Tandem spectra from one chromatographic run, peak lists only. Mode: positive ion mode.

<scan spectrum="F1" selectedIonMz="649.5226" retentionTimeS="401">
<mz>120.088 135.117 161.061 173.025 242.731 252.267 266.241 268.258 285.251 299.256 317.060 325.104 337.087 337.161 338.117 421.271 488.483 490.504 502.955 507.475 508.509 508.563 509.512 510.460 526.511 535.439 647.426 649.529</mz>
<h>6 7 11 10 8 7 6 8 15 36 12 10 10 7 12 7 7 13 8 9 100 11 75 16 8 7 9 27</h>
</scan>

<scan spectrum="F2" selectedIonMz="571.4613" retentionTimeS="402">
<mz>89.060 113.134 122.030 133.087 155.010 177.111 195.133 213.992 263.962 264.237 292.280 299.258 313.275 314.282 327.001 355.219 371.227 372.228 393.246 393.294 432.276 510.323 531.213 540.269 553.346 555.312 568.553 569.261</mz>
<h>25 16 12 21 11 41 13 16 11 11 14 11 45 23 12 14 100 33 15 11 17 14 15 13 12 17 16 14</h>
</scan>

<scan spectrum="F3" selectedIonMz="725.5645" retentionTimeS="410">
<mz>86.096 124.936 146.981 147.987 175.102 184.073 185.079 264.274 279.285 337.127 454.312 502.359 510.162 520.511 542.489 543.492 556.039 601.020 629.444 666.410 666.479 667.493 669.483 708.033 722.592 723.400 723.491 725.557</mz>
<h>26 8 17 9 10 94 10 10 8 11 7 7 10 9 80 13 8 11 9 8 51 16 7 8 17 12 17 100</h>
</scan>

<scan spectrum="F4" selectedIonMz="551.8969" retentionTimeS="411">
<mz>83.085 115.075 117.090 123.065 155.007 175.132 185.081 186.115 210.975 216.091 226.949 249.169 254.280 291.210 292.220 314.096 317.133 323.143 368.330 382.169 410.229 413.347 429.301 447.305 501.293 541.411 545.367 549.243</mz>
<h>23 24 100 26 45 23 22 58 24 28 21 22 27 23 26 23 29 21 30 24 23 24 33 26 22 28 26 41</h>
</scan>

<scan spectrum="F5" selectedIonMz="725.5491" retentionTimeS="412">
<mz>146.982 184.072 185.072 186.077 215.169 254.150 280.268 381.202 394.229 470.555 476.284 483.182 500.475 520.524 542.491 543.493 544.488 550.484 579.511 666.484 667.484 668.474 721.581 722.482 722.591 723.451 723.595 725.554</mz>
<h>11 28 4 5 3 2 5 3 3 4 3 3 3 4 21 12 3 3 3 21 8 4 5 5 15 6 5 100</h>
</scan>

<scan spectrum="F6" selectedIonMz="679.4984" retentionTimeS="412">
<mz>184.073 294.281 308.291 309.295 326.313 520.513 521.511 537.490 538.520 539.525 540.520 677.559</mz>
<h>34 3 4 3 6 10 5 30 100 31 6 9</h>
</scan>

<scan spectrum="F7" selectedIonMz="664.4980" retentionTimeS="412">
<mz>83.085 119.090 149.127 156.132 195.096 217.107 256.266 268.263 312.310 313.276 315.275 395.038 422.276 490.660 521.492 522.313 522.523 522.576 523.358 523.473 523.520 524.473 525.473 588.781 623.001 661.607 662.494 662.517</mz>
<h>4 5 4 4 4 3 4 5 3 4 4 4 4 3 3 4 23 4 5 100 12 33 13 4 4 4 4 6</h>
</scan>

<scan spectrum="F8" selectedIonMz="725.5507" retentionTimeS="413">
<mz>123.118 146.964 146.981 147.985 157.126 184.075 185.078 185.989 444.228 462.322 502.484 504.364 520.510 542.250 542.491 543.495 544.507 547.289 583.532 652.856 654.457 666.487 667.504 721.795 722.593 723.505 723.599 725.558</mz>
<h>6 6 16 6 9 99 9 6 9 6 8 7 6 9 79 10 14 7 6 7 6 27 12 7 13 13 8 100</h>
</scan>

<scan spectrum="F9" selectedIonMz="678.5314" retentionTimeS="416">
<mz>184.074 294.281 300.259 326.305 520.512 537.442 537.489 538.518 539.528 540.490 540.525 675.543</mz>
<h>36 4 4 7 13 3 46 100 32 4 6 3</h>
</scan>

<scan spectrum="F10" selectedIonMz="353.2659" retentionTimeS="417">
<mz>82.066 86.096 99.061 104.106 107.048 109.103 111.059 112.046 125.005 137.084 151.085 166.086 184.074 185.011 215.020 226.958 229.126 230.132 235.237 259.131 264.225 264.270 265.243 265.267 316.096 327.819 331.294 350.748</mz>
<h>5 8 8 5 8 9 5 7 6 5 7 8 100 7 6 7 6 7 5 6 5 61 5 10 7 8 12 7</h>
</scan>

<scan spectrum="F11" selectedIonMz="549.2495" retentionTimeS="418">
<mz>100.075 104.110 145.101 146.981 163.108 207.998 234.109 260.226 274.096 321.371 338.123 341.309 354.196 378.410 391.198 405.206 421.231 433.198 434.203 448.222 461.204 493.265 521.250 522.259 546.349 546.491 547.354 549.247</mz>
<h>7 19 8 10 9 9 11 8 9 8 8 9 9 7 10 10 11 11 8 8 11 8 20 13 35 8 18 100</h>
</scan>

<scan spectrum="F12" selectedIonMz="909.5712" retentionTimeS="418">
<mz>87.047 124.083 131.925 164.007 177.135 188.090 206.105 233.179 261.255 286.992 319.064 326.925 334.995 563.271 565.243 568.232 601.893 609.201 634.974 724.108 726.551 803.078 863.530 863.584 864.594 905.637 906.208 909.573</mz>
<h>10 10 9 6 8 7 8 10 6 8 7 7 8 11 6 6 7 11 11 7 6 9 7 11 12 12 8 100</h>
</scan>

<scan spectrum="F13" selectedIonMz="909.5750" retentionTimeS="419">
<mz>181.087 204.988 209.141 211.091 257.220 263.164 277.206 279.877 322.713 411.166 466.291 504.262 509.509 576.285 649.341 655.758 666.478 668.377 728.568 773.960 797.471 833.257 863.575 864.535 905.600 905.650 906.631 909.580</mz>
<h>7 5 6 8 6 7 5 6 5 6 5 5 6 6 5 5 6 7 5 5 7 6 12 6 5 11 9 100</h>
</scan>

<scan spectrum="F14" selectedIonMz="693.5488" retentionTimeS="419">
<mz>184.074 185.078 264.265 308.294 326.307 534.525 535.528 549.490 550.512 551.524 552.534 553.538 554.546 690.562 691.469 691.538 693.553</mz>
<h>21 3 5 3 7 5 3 5 5 7 100 35 4 3 3 4 21</h>
</scan>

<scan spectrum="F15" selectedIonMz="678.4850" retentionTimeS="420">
<mz>184.074 266.284 268.273 284.295 294.283 299.263 308.292 326.305 520.507 536.503 536.533 537.490 538.520 539.526 636.496</mz>
<h>26 4 6 4 5 5 3 10 7 4 4 60 100 29 4</h>
</scan>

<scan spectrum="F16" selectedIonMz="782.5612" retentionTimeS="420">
<mz>100.113 125.134 184.073 193.126 220.976 243.209 257.202 278.033 308.057 312.299 339.282 412.205 471.170 508.525 510.462 520.337 524.504 525.512 599.503 666.479 689.512 724.580 725.563 740.441 779.370 779.504 780.116 780.551</mz>
<h>5 7 100 4 4 5 4 6 6 6 4 4 6 5 4 4 39 23 5 5 4 6 7 6 4 14 4 9</h>
</scan>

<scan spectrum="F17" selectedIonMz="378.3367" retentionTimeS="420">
<mz>111.950 133.088 137.109 149.110 164.075 169.035 199.995 218.041 317.212 319.174 320.107 331.296 332.217 337.132 348.350 359.340 360.338 376.266 376.713 378.334</mz>
<h>7 7 10 36 7 7 5 7 5 10 6 5 6 6 7 25 19 6 12 100</h>
</scan>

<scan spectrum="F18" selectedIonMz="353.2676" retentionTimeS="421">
<mz>77.005 83.078 90.051 99.081 105.041 125.000 176.983 179.066 180.180 184.075 216.923 218.784 231.120 235.240 264.272 265.274 266.268 279.161 313.295 315.255 331.297 332.230 338.340 343.788 349.226 351.247 351.305 353.265</mz>
<h>4 4 4 3 4 9 3 4 4 47 4 4 3 3 14 3 3 3 5 3 4 4 5 3 3 5 3 100</h>
</scan>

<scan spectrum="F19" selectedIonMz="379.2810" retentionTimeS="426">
<mz>149.107 151.963 189.113 195.105 262.151 268.266 273.912 275.204 287.243 307.150 323.009 332.292 351.332 376.116 377.266 377.344 379.286</mz>
<h>7 9 8 6 6 7 9 8 13 5 5 5 5 7 7 7 100</h>
</scan>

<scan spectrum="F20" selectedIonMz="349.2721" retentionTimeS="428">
<mz>78.074 84.083 103.075 111.036 149.134 163.121 165.106 179.849 184.075 233.123 239.231 264.267 279.265 291.154 316.147 330.107 333.306 347.344 349.270</mz>
<h>7 4 5 6 7 6 4 4 32 6 4 12 4 4 5 8 4 8 100</h>
</scan>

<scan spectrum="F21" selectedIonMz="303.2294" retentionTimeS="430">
<mz>111.079 113.059 162.071 167.143 177.067 182.070 190.023 198.017 217.093 242.089 287.251 301.156 303.231</mz>
<h>6 5 5 5 7 4 7 4 6 5 11 9 100</h>
</scan>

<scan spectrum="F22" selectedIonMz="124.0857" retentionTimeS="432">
<mz>82.056 83.059 89.937 96.064 98.023 107.061 124.087</mz>
<h>1 3 1 1 1 1 100</h>
</scan>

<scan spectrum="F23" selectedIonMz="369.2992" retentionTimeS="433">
<mz>81.069 87.976 103.081 122.103 156.178 180.954 206.079 216.923 300.862 311.078 313.105 324.297 324.338 332.216 367.370 367.407 369.296</mz>
<h>11 8 9 9 9 6 7 5 7 6 5 9 16 6 8 10 100</h>
</scan>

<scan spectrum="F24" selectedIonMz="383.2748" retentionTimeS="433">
<mz>87.045 143.981 145.134 151.986 161.140 177.090 179.029 221.019 241.049 254.056 299.112 326.086 366.269 381.134 381.200 381.288 381.327 383.278</mz>
<h>15 6 7 7 10 7 7 6 8 6 10 5 8 11 5 13 11 100</h>
</scan>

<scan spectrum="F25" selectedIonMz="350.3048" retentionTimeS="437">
<mz>75.024 98.979 124.998 156.949 184.074 191.188 197.040 222.229 228.128 245.242 264.268 284.091 291.167 301.243 327.759 343.272 348.131 350.304</mz>
<h>8 5 19 6 100 7 7 15 6 6 96 6 7 6 7 9 6 36</h>
</scan>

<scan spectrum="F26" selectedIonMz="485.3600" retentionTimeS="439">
<mz>140.071 142.942 185.074 200.106 226.099 247.057 250.733 308.814 310.312 313.278 341.301 351.737 357.029 427.224 435.214 445.002 445.258 454.331 466.256 466.347 472.799 482.380 485.359</mz>
<h>7 6 5 5 4 4 7 4 8 5 6 6 7 6 5 6 5 4 6 4 6 7 100</h>
</scan>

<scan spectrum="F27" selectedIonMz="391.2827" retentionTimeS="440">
<mz>91.879 143.041 149.108 166.083 181.198 184.888 224.061 239.241 251.045 260.936 303.227 307.200 311.254 318.187 333.273 343.166 359.174 371.245 371.282 372.219 377.004 377.312 380.266 389.179 391.286</mz>
<h>6 6 5 6 4 5 7 6 9 11 18 9 7 4 6 11 7 5 8 5 6 4 5 7 100</h>
</scan>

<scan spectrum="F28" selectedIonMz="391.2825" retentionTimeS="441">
<mz>120.081 120.986 124.997 137.095 142.948 149.105 162.943 166.094 198.987 204.094 235.084 273.199 303.234 306.303 329.297 333.168 351.217 353.172 363.213 377.243 378.100 389.203 389.258 389.307 391.280</mz>
<h>3 4 4 3 2 4 4 3 3 3 4 5 4 3 3 2 2 3 4 5 3 4 11 2 100</h>
</scan>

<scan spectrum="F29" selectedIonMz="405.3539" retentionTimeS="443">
<mz>111.110 117.092 120.075 133.105 149.025 154.946 181.062 182.160 191.107 195.128 204.071 228.098 264.264 272.013 282.138 304.120 338.107 340.687 344.182 345.178 359.344 363.220 388.319 391.766 399.076</mz>
<h>55 73 88 67 67 45 50 58 75 73 50 80 80 58 42 53 70 42 73 48 100 45 67 55 63</h>
</scan>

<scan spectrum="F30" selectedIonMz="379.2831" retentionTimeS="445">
<mz>89.059 93.058 97.023 118.088 151.091 172.950 179.083 183.191 195.969 204.834 209.090 217.148 241.110 245.049 264.929 286.283 294.158 359.344 361.322 377.184 379.279</mz>
<h>9 7 8 6 8 5 6 6 8 19 9 6 5 7 6 5 5 4 5 7 100</h>
</scan>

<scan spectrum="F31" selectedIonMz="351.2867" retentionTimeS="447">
<mz>90.977 111.048 123.038 125.001 141.071 163.077 166.037 183.120 184.073 185.076 203.024 230.148 233.078 239.239 252.269 264.201 264.267 265.266 279.126 291.144 293.135 297.185 333.120 341.315 349.165 349.232 349.267 351.285</mz>
<h>6 8 5 5 7 9 6 7 100 9 7 12 7 8 5 5 54 15 6 6 5 5 8 10 17 5 12 40</h>
</scan>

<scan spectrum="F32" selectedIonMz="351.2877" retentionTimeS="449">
<mz>75.005 88.073 89.057 95.086 97.091 110.099 125.000 135.115 147.012 149.094 180.070 184.074 185.081 223.095 224.052 225.109 230.136 262.130 264.266 265.274 313.291 320.129 334.143 338.277 343.296 349.202 349.271 351.287</mz>
<h>2 1 1 1 1 1 1 1 1 1 1 12 1 1 1 1 1 1 5 2 1 1 1 1 1 2 1 100</h>
</scan>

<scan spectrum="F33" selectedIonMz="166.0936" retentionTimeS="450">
<mz>80.947 81.042 98.095 121.078 123.087 124.063 124.087 125.078 166.097</mz>
<h>4 6 5 4 8 4 89 4 100</h>
</scan>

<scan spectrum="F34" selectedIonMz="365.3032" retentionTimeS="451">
<mz>90.975 99.080 151.014 168.038 195.097 226.064 239.095 244.149 276.110 285.344 308.151 327.272 346.304 363.284 363.374 365.302</mz>
<h>5 6 6 6 4 5 6 4 4 5 6 4 4 35 4 100</h>
</scan>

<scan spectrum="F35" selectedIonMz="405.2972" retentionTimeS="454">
<mz>123.048 125.061 126.016 155.011 167.137 181.101 203.008 223.058 223.119 235.806 239.078 255.120 267.093 285.074 303.229 311.121 329.140 337.161 339.222 340.182 345.294 360.323 361.323 363.175 400.674 402.184 403.294 405.297</mz>
<h>1 2 1 1 1 2 1 1 1 1 1 1 1 1 3 1 2 1 4 2 1 6 3 1 1 1 1 100</h>
</scan>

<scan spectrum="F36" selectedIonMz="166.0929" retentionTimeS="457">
<mz>79.053 84.043 84.058 84.960 107.063 120.924 124.087 125.072 125.089 138.050 147.092 148.085 149.082</mz>
<h>7 7 7 8 5 6 100 17 12 5 5 10 7</h>
</scan>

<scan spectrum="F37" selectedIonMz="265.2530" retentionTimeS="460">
<mz>81.071 83.089 95.087 97.064 97.100 107.086 109.100 111.118 113.097 123.115 135.119 153.128 181.059 191.192 209.127 221.153 226.098 230.179 238.017 247.248 265.250</mz>
<h>17 8 6 12 9 5 12 8 8 6 4 7 7 8 6 7 5 7 7 7 100</h>
</scan>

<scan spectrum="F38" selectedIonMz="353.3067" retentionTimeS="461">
<mz>80.946 83.068 86.095 97.046 97.098 125.000 152.066 154.951 163.145 174.134 184.075 185.074 216.027 239.236 256.256 257.262 264.227 264.267 265.273 266.275 293.138 295.291 313.298 331.312 343.287 343.786 344.289 351.173</mz>
<h>4 4 6 5 4 17 4 5 5 3 100 12 3 9 4 4 5 47 20 7 3 4 7 9 14 6 4 5</h>
</scan>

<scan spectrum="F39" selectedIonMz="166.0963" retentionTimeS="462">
<mz>84.042 84.110 109.077 123.093 124.087 125.069 133.079 166.098</mz>
<h>4 6 6 4 100 3 3 77</h>
</scan>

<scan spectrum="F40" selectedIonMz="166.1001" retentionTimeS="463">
<mz>82.060 83.059 84.046 85.038 107.061 112.039 123.090 124.086 125.067 125.082 166.097</mz>
<h>5 9 10 4 4 4 4 100 11 9 98</h>
</scan>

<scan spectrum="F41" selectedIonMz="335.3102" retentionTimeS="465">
<mz>139.089 151.101 176.109 184.077 248.158 249.081 249.150 252.158 254.987 277.107 295.157 308.906 317.271 318.303 333.197 333.264</mz>
<h>76 58 68 87 76 55 71 58 47 84 50 79 63 100 45 61</h>
</scan>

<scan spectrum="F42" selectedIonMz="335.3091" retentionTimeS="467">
<mz>119.089 123.090 139.084 150.063 171.091 193.051 234.199 252.122 264.267 269.704 290.010 295.148 296.163 307.306 317.299 319.300 333.258 333.327 335.304</mz>
<h>11 10 33 14 10 11 12 11 10 13 9 18 12 14 12 11 11 11 100</h>
</scan>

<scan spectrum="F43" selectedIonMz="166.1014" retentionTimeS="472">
<mz>83.062 84.045 107.059 123.091 124.086 125.043 125.081 166.099</mz>
<h>5 4 5 8 99 5 3 100</h>
</scan>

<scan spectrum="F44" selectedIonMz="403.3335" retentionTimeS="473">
<mz>107.967 118.967 135.969 144.064 155.009 156.993 162.111 165.093 184.071 196.020 207.114 239.160 250.113 260.019 265.252 268.142 304.981 347.127 357.265 357.338 371.445 382.241 388.216 389.261 390.260 401.215 401.310 403.336</mz>
<h>7 10 8 6 7 7 8 9 14 7 8 9 7 7 14 9 8 8 7 17 10 9 7 6 11 8 7 100</h>
</scan>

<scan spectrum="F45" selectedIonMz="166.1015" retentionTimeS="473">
<mz>81.043 84.045 107.084 108.008 108.061 124.085 125.068 149.072 149.095 151.007 166.099</mz>
<h>9 5 6 4 4 62 5 6 7 6 100</h>
</scan>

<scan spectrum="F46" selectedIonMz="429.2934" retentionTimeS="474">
<mz>82.949 110.037 147.034 151.073 158.961 159.079 162.996 163.037 172.129 209.031 219.216 220.885 223.099 226.956 251.138 255.118 261.044 302.194 303.371 324.125 327.223 356.270 356.319 369.225 410.797 419.285 427.268 427.350</mz>
<h>36 27 26 25 16 16 20 30 23 21 24 21 23 18 15 27 21 25 19 27 100 15 17 20 30 19 40 26</h>
</scan>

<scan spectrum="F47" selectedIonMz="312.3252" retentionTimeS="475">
<mz>88.074 97.102 107.065 123.038 131.089 137.113 149.058 181.083 227.102 253.148 265.152 270.276 270.302 295.228 298.195 310.325 312.328</mz>
<h>13 4 5 3 5 5 5 4 5 4 3 13 6 4 3 7 100</h>
</scan>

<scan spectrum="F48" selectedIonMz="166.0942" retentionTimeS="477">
<mz>85.039 95.087 97.088 107.056 123.090 124.086 125.074 148.094 149.083 150.073 166.098</mz>
<h>4 6 4 3 5 100 15 3 3 4 97</h>
</scan>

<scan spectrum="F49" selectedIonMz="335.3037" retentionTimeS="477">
<mz>151.093 156.132 190.091 235.138 267.130 279.138 305.299 317.291 333.153</mz>
<h>50 42 70 42 50 48 36 100 60</h>
</scan>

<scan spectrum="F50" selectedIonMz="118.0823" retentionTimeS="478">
<mz>100.113</mz>
<h>100</h>
</scan>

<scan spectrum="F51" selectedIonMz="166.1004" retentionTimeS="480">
<mz>82.028 84.045 122.080 123.089 124.088 125.074 126.095 138.084 147.094 148.093 149.069 156.040 166.097</mz>
<h>7 7 5 4 100 12 4 3 5 13 7 3 92</h>
</scan>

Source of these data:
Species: Homo sapiens
Acquired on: impact
Preparation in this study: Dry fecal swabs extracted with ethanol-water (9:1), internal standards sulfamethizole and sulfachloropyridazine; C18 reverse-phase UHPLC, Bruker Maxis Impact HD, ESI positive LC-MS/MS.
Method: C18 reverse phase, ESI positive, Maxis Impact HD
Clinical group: healthy
Time: day 24
Extract: ethanol-water (9:1)
Material: feces
Dataset: Malawi Legume Study
Repository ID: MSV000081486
